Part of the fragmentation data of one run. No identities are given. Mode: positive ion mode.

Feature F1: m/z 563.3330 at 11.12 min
40-100%: 545.3458; 480.3255; 417.2812; 247.1975; 198.1265; 194.0945; 109.1089 | 10-40%: 527.4109; 509.3139; 441.8125; 436.2605; 414.3001; 394.3954; 316.2227; 306.8777; 285.1013; 244.9248; 140.0651

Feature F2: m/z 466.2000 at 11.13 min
40-100%: 385.1782 | 10-40%: 422.2336; 341.0359; 313.2790 | 0-10%: 385.2419; 385.2059; 381.2282; 335.2551; 282.0052; 277.1100; 263.0474; 255.2070; 240.2332; 224.9507; 215.1250; 178.9168; 153.0929; 96.9261

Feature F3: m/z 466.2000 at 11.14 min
40-100%: 385.1816 | 10-40%: 422.2310; 385.1632 | 0-10%: 449.3033; 426.2228; 403.3621; 403.2801; 385.1376; 351.2244; 339.1360; 307.1431; 297.0327; 285.2395; 259.1238; 177.1132; 152.1153; 140.0725; 112.1104

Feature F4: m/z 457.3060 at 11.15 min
40-100%: 417.2999; 379.2846; 357.1510; 335.1463; 332.7322; 295.1920; 277.1749; 223.0869; 193.0836; 183.1794; 178.0185; 174.0090; 133.0657; 127.0331; 104.1085 | 10-40%: 321.1841; 283.2584

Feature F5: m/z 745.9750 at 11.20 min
40-100%: 738.5038; 582.5008; 494.2029; 415.7080; 398.9663; 383.2008; 372.8210; 247.1582 | 10-40%: 723.4601; 664.4552; 513.0278; 512.1953; 327.2121; 177.1170

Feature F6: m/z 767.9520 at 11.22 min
40-100%: 756.8865; 537.4845 | 10-40%: 751.4399; 712.0242; 688.6564; 676.5556; 645.9544; 630.2493; 583.9946; 540.2815; 464.2664; 455.2791; 453.7140; 441.1216; 323.2924; 312.1458

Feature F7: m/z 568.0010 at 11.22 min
40-100%: 441.3285; 415.7827; 396.3559; 351.2328; 303.0820; 231.1682; 162.0241; 116.0849 | 10-40%: 416.9560; 416.1107; 411.2276; 364.0318; 280.0959; 277.1498; 272.9557; 263.9354; 153.0528; 89.0540

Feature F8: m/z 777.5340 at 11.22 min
40-100%: 777.5447 | 0-10%: 741.4908; 734.4531; 731.4587; 711.3601; 652.8091; 651.3086; 644.3975; 441.8832; 437.2240; 403.3070; 386.0093; 334.2380; 318.7672; 264.8469; 187.0444; 133.0954; 106.0669

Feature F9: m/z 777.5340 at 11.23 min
40-100%: 741.3819; 727.3562; 691.2274; 690.9658; 674.3113; 653.8193; 530.3354; 487.2336; 464.1241; 463.1704; 399.1624; 385.1699; 381.0036; 272.0844; 225.8724; 196.2466; 175.1384; 114.1247

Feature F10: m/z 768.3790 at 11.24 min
40-100%: 768.3710 | 10-40%: 751.3232; 740.5036; 726.8654; 717.6099; 707.0757; 697.3867; 686.0585; 670.2711; 666.6388; 641.2227; 614.9402; 574.1235; 510.2507; 445.1254; 393.1246; 326.3051; 244.1263

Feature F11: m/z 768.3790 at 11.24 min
40-100%: 739.4510 | 10-40%: 750.5839; 733.0015; 723.3391; 695.3943; 688.5161; 674.7724; 651.0676; 638.8675; 424.2519; 422.2043; 411.2900; 369.3111; 252.1231; 242.0170; 238.1557; 185.0870; 117.0609

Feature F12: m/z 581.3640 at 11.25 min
40-100%: 581.3657; 547.0810; 537.2550; 475.0161; 381.1974; 378.2278 | 10-40%: 464.4174; 422.3262; 385.1798; 274.1045; 259.1630; 186.1292; 125.1337; 123.1191; 117.0786; 89.0579; 85.0355; 81.0717

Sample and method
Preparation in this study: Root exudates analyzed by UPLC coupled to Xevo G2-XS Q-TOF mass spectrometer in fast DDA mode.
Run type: pooled QC
Title: CoverCrop RootExudates LCMS/MS DDA
